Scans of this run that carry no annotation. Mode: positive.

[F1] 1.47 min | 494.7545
+ [below 10%] at m/z 60.0832 104.1044 104.1130.
++ [10-30%] at m/z 86.0995 88.1082 184.0808 311.2681.
++++ [above 70% of base peak] at m/z 184.0704 476.3104.

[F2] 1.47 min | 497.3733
+ [below 10%] at m/z 86.0978 124.9999 314.2784 479.3317.
+++ [30-70%] at m/z 185.0765.
++++ [above 70% of base peak] at m/z 184.0738.

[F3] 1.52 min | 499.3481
+ [below 10%] at m/z 86.0967 104.1073 105.1097 124.9998 185.0766 187.0814 314.2805 316.2861 422.2702 443.2780 479.3268 481.3358 482.3783 496.3408 497.7462.
++ [10-30%] at m/z 184.0731 186.0780.
++++ [above 70% of base peak] at m/z 499.3471.

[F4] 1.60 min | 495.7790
+ [below 10%] at m/z 60.0835 86.0985 125.0002 166.0627 258.1107 313.2736 419.2557.
++ [10-30%] at m/z 104.1082.
+++ [30-70%] at m/z 478.3294.
++++ [above 70% of base peak] at m/z 184.0742.

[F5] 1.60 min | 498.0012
+ [below 10%] at m/z 60.0836 86.0978 87.1004 105.1115 106.1142 125.0003 166.0630 258.1118 313.2734 314.2780 315.2781 495.7568.
++ [10-30%] at m/z 104.1082 186.0783 479.3323 480.3340.
+++ [30-70%] at m/z 185.0769.
++++ [above 70% of base peak] at m/z 184.0740.

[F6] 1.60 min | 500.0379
+ [below 10%] at m/z 87.0996 98.9851 106.1129 399.2484.
++ [10-30%] at m/z 86.0994 104.1069 187.0841 315.2855 481.3394 482.3401 497.3306.
+++ [30-70%] at m/z 184.0737 185.0754 186.0784 443.2757 444.2791.
++++ [above 70% of base peak] at m/z 496.3434 497.3492.

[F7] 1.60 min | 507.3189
+ [below 10%] at m/z 86.0982 240.0974 313.2743 342.1877 351.1899 462.2784 462.3148 477.7913 480.2896 490.2242 498.3180 505.7072.
++ [10-30%] at m/z 104.1084 184.0747 459.2483 478.3265.
+++ [30-70%] at m/z 496.3392.
++++ [above 70% of base peak] at m/z 507.3245.

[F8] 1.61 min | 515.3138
+ [below 10%] at m/z 86.0987 162.9473 184.0750 240.1000 295.1951 313.2740 316.9536 419.1834 419.2563 431.1910 449.1972 475.2060 476.7660 478.2577 485.7768.
++ [10-30%] at m/z 104.1083 478.3282.
++++ [above 70% of base peak] at m/z 515.3137.

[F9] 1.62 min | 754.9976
+ [below 10%] at m/z 86.0953 104.1072 386.0737 398.0494 478.3059 478.3279 478.3513 497.3477 516.7065 519.3197.
++ [10-30%] at m/z 184.0741 459.2447.
++++ [above 70% of base peak] at m/z 496.3406 518.3218 754.9887.

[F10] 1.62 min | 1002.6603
+ [below 10%] at m/z 104.1091 184.0757 459.2583 478.3297 496.3376 518.3191 599.4423 754.9839 910.5532 992.6476 992.6795 999.4091.
++ [10-30%] at m/z 991.6749.
++++ [above 70% of base peak] at m/z 1002.6546.

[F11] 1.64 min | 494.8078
+ [below 10%] at m/z 118.9205 125.0010 229.0026 449.1964 473.2686 477.2130 479.3257.
++ [10-30%] at m/z 104.1098 166.0654 256.0926 450.1871 463.7588.
+++ [30-70%] at m/z 431.1846 435.1701 478.3265.
++++ [above 70% of base peak] at m/z 184.0761.

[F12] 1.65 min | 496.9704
+ [below 10%] at m/z 60.0840 86.0986 105.1118 125.0009 166.0632 258.1111 313.2749 314.2782 419.2559 420.2597 494.7499.
++ [10-30%] at m/z 104.1089 185.0772 478.3300 479.3333.
++++ [above 70% of base peak] at m/z 184.0746.

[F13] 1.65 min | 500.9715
+ [below 10%] at m/z 86.1005 105.1078 105.1151 125.0034 499.3573.
++ [10-30%] at m/z 186.0759 187.0824 188.0817 445.2939 498.3571.
+++ [30-70%] at m/z 104.1095 185.0778 442.2758 444.2849 482.3338.
++++ [above 70% of base peak] at m/z 184.0742 497.3389.

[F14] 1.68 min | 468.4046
+ [below 10%] at m/z 195.1231 221.1383 239.1501.
++ [10-30%] at m/z 89.0614 133.0864 177.1124.
+++ [30-70%] at m/z 451.3639.
++++ [above 70% of base peak] at m/z 283.1761.

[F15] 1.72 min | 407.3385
+ [below 10%] at m/z 177.1257 207.0230 239.1572.
++ [10-30%] at m/z 89.0590 133.0905 224.0693.
+++ [30-70%] at m/z 239.1469.
++++ [above 70% of base peak] at m/z 347.1887.

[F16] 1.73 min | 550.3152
+ [below 10%] at m/z 133.0657 135.0802 175.0622 195.1174 235.1496 279.1215 297.1328 339.2912 399.2086 413.1914 445.2624 533.3523.
++ [10-30%] at m/z 184.0744 237.1606 309.1311.
+++ [30-70%] at m/z 119.0853 550.3118.
++++ [above 70% of base peak] at m/z 533.2847.

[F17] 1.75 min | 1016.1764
+ [below 10%] at m/z 510.3473 518.3055 616.1852 776.4896 788.9828 1012.9608 1013.5943.
++ [10-30%] at m/z 104.1076 184.0682 497.3416 520.3398 544.3514 789.5098 991.6766 1013.6716.
+++ [30-70%] at m/z 496.3396 523.3555.
++++ [above 70% of base peak] at m/z 522.3528.

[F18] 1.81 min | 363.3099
+ [below 10%] at m/z 89.0748 93.0673 133.0814 151.0986 152.9772 195.1538 251.0463 298.1374 321.2530.
++ [10-30%] at m/z 89.0608 133.0934 149.0272 172.9921 292.1956 346.2748.
+++ [30-70%] at m/z 303.2199.
++++ [above 70% of base peak] at m/z 195.1231 363.3086.

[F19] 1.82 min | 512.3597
+ [below 10%] at m/z 89.0615 104.1057 124.9962 127.0011 133.0844 177.1132 186.0778 301.2695 309.1957 477.3172 494.3524 495.3779 495.3940 510.7185.
++ [10-30%] at m/z 185.0771 327.2010.
+++ [30-70%] at m/z 184.0740.
++++ [above 70% of base peak] at m/z 512.3586.

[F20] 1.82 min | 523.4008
+ [below 10%] at m/z 60.0838 86.0981 87.1012 105.1119 125.0007 166.0640 258.1107 339.2909 340.2927 446.2751 521.6876.
++ [10-30%] at m/z 104.1084.
+++ [30-70%] at m/z 185.0772 505.3481.
++++ [above 70% of base peak] at m/z 184.0743.

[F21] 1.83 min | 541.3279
+ [below 10%] at m/z 86.0985 104.1087 184.0727 219.1718 236.9819 240.0989 321.2076 339.2899 445.2013 445.2745 457.2008 475.2104 501.2286 504.2756 511.7906 539.5934.
++ [10-30%] at m/z 504.3441.
++++ [above 70% of base peak] at m/z 541.3295.

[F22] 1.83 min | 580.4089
+ [below 10%] at m/z 104.1082 504.3438.
++ [10-30%] at m/z 184.0741 580.4081.
++++ [above 70% of base peak] at m/z 522.3546.

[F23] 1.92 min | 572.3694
+ [below 10%] at m/z 89.0618 104.1096 133.0868 134.0894 135.0925 177.1125 178.1159 179.1178 284.1816 371.2249 495.2846 513.2831 554.3572 555.4395.
++ [10-30%] at m/z 184.0737 372.2314 373.2334.
++++ [above 70% of base peak] at m/z 572.3680.

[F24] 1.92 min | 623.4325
+ [below 10%] at m/z 104.1091 184.0746 185.0749 295.0541 319.1935 324.2220 361.2003 361.2116 361.2347 504.3355 510.3469 549.3854 561.3005.
++ [10-30%] at m/z 522.3602.
++++ [above 70% of base peak] at m/z 343.1953.

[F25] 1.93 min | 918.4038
+ [below 10%] at m/z 498.1510 510.3565 521.1417 612.1847 616.1727 617.1860 637.1641 858.2636.
++ [10-30%] at m/z 594.1664.
+++ [30-70%] at m/z 638.1579 656.1686.
++++ [above 70% of base peak] at m/z 918.3936.

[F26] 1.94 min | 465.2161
+ [below 10%] at m/z 131.0845 145.1013 167.0618 197.0721 209.1313 222.1384 223.1481 225.0680 281.1068 281.1198 299.1196.
++ [10-30%] at m/z 119.0853 237.1639 313.1371.
+++ [30-70%] at m/z 220.1248 331.1454 465.2201.
++++ [above 70% of base peak] at m/z 235.1477.

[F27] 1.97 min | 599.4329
+ [below 10%] at m/z 179.1042 184.0724 219.1745 436.2516 459.2565 479.1731 482.3618 495.2005 510.3568.
++ [10-30%] at m/z 337.2057 435.1701 470.2309 511.3501 526.2884 529.3282.
+++ [30-70%] at m/z 512.3566.
++++ [above 70% of base peak] at m/z 319.1951 599.4318.

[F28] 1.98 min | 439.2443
+ [below 10%] at m/z 135.0795 207.1000 214.9517 239.1513 256.9666 263.1323 266.2825 284.2928 285.2979 320.1965 365.2592 421.2908 422.3559.
++ [10-30%] at m/z 267.2880 337.2054 379.2185 439.2493.
++++ [above 70% of base peak] at m/z 319.1950.

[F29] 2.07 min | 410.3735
+ [below 10%] at m/z 57.0713 69.0737 71.0863 113.1333 115.0754 121.0339 167.0341 177.0902 279.1618 375.2567 393.2680 393.3170 393.3375.
++ [10-30%] at m/z 261.1482 393.2246.
+++ [30-70%] at m/z 59.0628.
++++ [above 70% of base peak] at m/z 149.0227 410.3724.

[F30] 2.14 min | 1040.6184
+ [below 10%] at m/z 184.0730 492.3375 508.3777 532.2743 533.2872 534.2843 535.2928.
++ [10-30%] at m/z 509.3772 1040.6283.
++++ [above 70% of base peak] at m/z 510.3552.

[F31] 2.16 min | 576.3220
+ [below 10%] at m/z 88.0807 119.0861 133.0654 184.0723 235.1512 263.1274 397.2052 411.1786 433.1504 559.2886 559.4019.
++ [10-30%] at m/z 88.1135 531.2700.
++++ [above 70% of base peak] at m/z 576.3215.

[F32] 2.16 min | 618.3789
+ [below 10%] at m/z 88.0778 531.2687 559.1649 616.4139.
+++ [30-70%] at m/z 88.1135.
++++ [above 70% of base peak] at m/z 618.3763.

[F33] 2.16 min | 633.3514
+ [below 10%] at m/z 103.0880 103.1323 353.2213 397.2148 453.1803 471.2016 498.1541 531.2878 557.1689 573.4090 573.4337 591.4294 614.2138.
++ [10-30%] at m/z 102.1293 633.3466.
++++ [above 70% of base peak] at m/z 616.1761.

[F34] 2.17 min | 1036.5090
+ [below 10%] at m/z 119.0863 133.0646 263.1283 307.1200 397.2011 411.1804 489.2176 547.2704.
++ [10-30%] at m/z 1036.5076.
+++ [30-70%] at m/z 548.2997.
++++ [above 70% of base peak] at m/z 531.2732.

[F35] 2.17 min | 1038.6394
+ [below 10%] at m/z 119.0865 120.0906 133.0647 263.1268 307.1193 397.2043 398.2052 399.2076 412.1826 489.2204.
++ [10-30%] at m/z 548.2975 550.3060 1038.6449.
+++ [30-70%] at m/z 531.2726 549.3020.
++++ [above 70% of base peak] at m/z 508.3753 532.2761 533.2782.

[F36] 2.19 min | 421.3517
+ [below 10%] at m/z 89.0628 133.0975 177.1095 214.9488 256.9995 386.3449.
++ [10-30%] at m/z 133.0854 239.1653 279.2156 379.2305.
+++ [30-70%] at m/z 239.1477.
++++ [above 70% of base peak] at m/z 361.2230 421.3482.

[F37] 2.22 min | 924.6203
+ [below 10%] at m/z 133.0886 151.0908 438.3791 487.2762 531.2603 531.2811 546.3643 548.2790 907.4104 924.6319.
++ [10-30%] at m/z 195.1220.
+++ [30-70%] at m/z 377.3267.
++++ [above 70% of base peak] at m/z 394.3521.

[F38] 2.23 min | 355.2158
+ [below 10%] at m/z 98.9775 331.2180.
++ [10-30%] at m/z 355.2186.
+++ [30-70%] at m/z 313.2043.
++++ [above 70% of base peak] at m/z 295.1948.

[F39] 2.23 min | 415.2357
+ [below 10%] at m/z 98.9771 119.0871 294.2778 296.1894 331.2155 355.2532 373.2283.
++ [10-30%] at m/z 355.2167.
+++ [30-70%] at m/z 313.2047.
++++ [above 70% of base peak] at m/z 295.1945.

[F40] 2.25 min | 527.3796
+ [below 10%] at m/z 86.0989 104.1063 125.0013 187.0807 328.2021 341.3067 344.3206 454.1246 471.3064 509.1743 509.3633 510.4084 524.3719.
++ [10-30%] at m/z 184.0743 185.0760 186.0778 510.1887.
++++ [above 70% of base peak] at m/z 527.3784.

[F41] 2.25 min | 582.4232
+ [below 10%] at m/z 506.3619 522.3793.
++ [10-30%] at m/z 582.4231.
+++ [30-70%] at m/z 184.0738.
++++ [above 70% of base peak] at m/z 524.3707.

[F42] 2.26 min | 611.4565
+ [below 10%] at m/z 331.2112 348.1891 373.2250 510.7631 551.1584 551.3416 562.3309 576.4663 593.4743 594.4843.
++ [10-30%] at m/z 184.0748 355.2153 569.4490 611.4579.
+++ [30-70%] at m/z 313.2055 524.3725.
++++ [above 70% of base peak] at m/z 295.1945 551.4343.

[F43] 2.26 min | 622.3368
+ [below 10%] at m/z 104.1098 180.9567 184.0715 236.9827 323.2231 447.2180 459.2127 465.2449 477.2217 477.2321 503.2486 506.3264 524.3672 560.4867 620.3512.
++ [10-30%] at m/z 506.2913 562.3206.
++++ [above 70% of base peak] at m/z 622.3364.

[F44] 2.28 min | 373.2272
+ [below 10%] at m/z 245.2226 263.2337 292.2993 295.2192 302.3007 315.1705 320.3064 331.2188 332.1878 338.3057 350.2083 355.2911 356.1208 356.2240.
++ [10-30%] at m/z 373.2317.
+++ [30-70%] at m/z 313.2032 355.2187.
++++ [above 70% of base peak] at m/z 295.1956.

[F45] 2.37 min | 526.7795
+ [below 10%] at m/z 86.0981 87.1014 106.1129 125.0006 166.0632 258.1101 341.3054 342.3098 343.3114 449.2943 506.3592 524.6930.
++ [10-30%] at m/z 104.1086 105.1116.
+++ [30-70%] at m/z 185.0771 186.0784 508.3665.
++++ [above 70% of base peak] at m/z 184.0743.

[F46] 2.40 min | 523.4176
+ [below 10%] at m/z 59.0628 86.0961 104.1057 125.0022 185.0738 421.2271 481.2366 505.3425.
+++ [30-70%] at m/z 506.3589.
++++ [above 70% of base peak] at m/z 184.0726.

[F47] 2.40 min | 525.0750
+ [below 10%] at m/z 60.0836 86.0983 87.1010 105.1112 166.0634 258.1100 259.1113 341.3053 342.3084 447.2848 448.2891.
++ [10-30%] at m/z 104.1083 125.0004 506.3587.
+++ [30-70%] at m/z 185.0764 507.3632.
++++ [above 70% of base peak] at m/z 184.0735.

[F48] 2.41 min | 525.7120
+ [below 10%] at m/z 60.0840 86.0983 87.1012 126.0038 166.0629 167.0661 258.1100 259.1142 341.3059 448.2896.
++ [10-30%] at m/z 105.1114 125.0006 342.3092 523.6923.
+++ [30-70%] at m/z 104.1083 185.0768.
++++ [above 70% of base peak] at m/z 184.0737 507.3633.

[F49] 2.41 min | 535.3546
+ [below 10%] at m/z 86.0981 146.9827 195.0561 221.0051 240.1032 341.3062 356.2010 443.2409 447.2837 490.3106 508.3199 526.3462.
++ [10-30%] at m/z 104.1078 184.0743 506.3583.
+++ [30-70%] at m/z 487.2763.
++++ [above 70% of base peak] at m/z 524.3697 535.3545.

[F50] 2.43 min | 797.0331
+ [below 10%] at m/z 104.1074 184.0729 506.3611 535.3521 547.3558 626.2980 627.4623 785.4276 794.4731.
++ [10-30%] at m/z 487.2781.
++++ [above 70% of base peak] at m/z 524.3691 546.3521 797.0367.

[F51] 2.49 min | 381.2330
+ [below 10%] at m/z 260.9553 278.9684 322.2152.
++ [10-30%] at m/z 381.2353.
+++ [30-70%] at m/z 339.2221.
++++ [above 70% of base peak] at m/z 321.2110.

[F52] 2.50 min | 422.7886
+ [below 10%] at m/z 104.1100 124.9997 136.9368 192.9566 208.0037 224.1147 280.7645 341.2252 405.3119 405.3219.
++ [10-30%] at m/z 112.9942 162.9483 240.0975 296.0567 321.2098 323.2332.
+++ [30-70%] at m/z 184.0750.
++++ [above 70% of base peak] at m/z 422.7910.

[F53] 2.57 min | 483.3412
+ [below 10%] at m/z 62.0618 155.0123 198.0475 235.1547 236.1549 238.1678 283.1750 284.1758 331.1515 332.1526 341.3021 466.2253 466.3904 481.7635.
++ [10-30%] at m/z 311.3090 422.2732.
+++ [30-70%] at m/z 465.3167.
++++ [above 70% of base peak] at m/z 342.3096.

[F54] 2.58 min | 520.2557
+ [below 10%] at m/z 104.1070 117.0101 147.0216 175.0165 184.0721 244.9978 347.0826 447.1697 459.2151 477.2327 502.3325.
+++ [30-70%] at m/z 321.0316 433.1547 520.2634.
++++ [above 70% of base peak] at m/z 377.0923 503.2321.

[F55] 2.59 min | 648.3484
+ [below 10%] at m/z 104.1058 349.2437 393.0853 469.2426 473.2244 485.2392 525.1783 529.2636 531.2656 532.3083 581.2386 581.2697 637.2966 637.3232 643.3196.
++ [10-30%] at m/z 184.0751 588.3279.
++++ [above 70% of base peak] at m/z 648.3564.

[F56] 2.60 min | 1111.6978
+ [below 10%] at m/z 104.1036 473.3533 474.3610 475.2847 475.3315 487.2845 638.2856 638.3167 655.3412 926.5477 972.4670 974.4432 974.9377 1103.0688.
++ [10-30%] at m/z 475.2403 637.3062 1111.7063.
++++ [above 70% of base peak] at m/z 546.3530.

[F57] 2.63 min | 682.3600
+ [below 10%] at m/z 184.0719 393.0841 506.2931 525.1842 581.2070 620.2563 622.1817 622.3373 640.1766 647.4893 680.1581.
++ [10-30%] at m/z 581.2480 637.3019.
++++ [above 70% of base peak] at m/z 682.3615.

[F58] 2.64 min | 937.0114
+ [below 10%] at m/z 566.3460 566.3675 582.2505 584.3808 637.2599 638.3090 639.3128 655.3326 659.2798 877.2620 877.2787 937.0014.
++ [10-30%] at m/z 219.1748 581.2426.
+++ [30-70%] at m/z 583.3829 654.3299.
++++ [above 70% of base peak] at m/z 637.3058.

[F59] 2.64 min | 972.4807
+ [below 10%] at m/z 525.1794 638.3086 655.3338.
++ [10-30%] at m/z 581.2419 654.3311 972.4813.
++++ [above 70% of base peak] at m/z 637.3044.

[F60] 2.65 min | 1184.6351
+ [below 10%] at m/z 119.0863 263.1277 307.1170 397.2012 411.1794 581.2448 637.3027 654.3326.
++ [10-30%] at m/z 548.3003.
++++ [above 70% of base peak] at m/z 531.2738.

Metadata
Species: Rattus norvegicus
Method: reversed phase LC-QTOF
Feeding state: Fed
Time: 52 weeks of diet
Material: plasma
Genotype: low capacity runner
Treatment: caloric restriction 40%
Data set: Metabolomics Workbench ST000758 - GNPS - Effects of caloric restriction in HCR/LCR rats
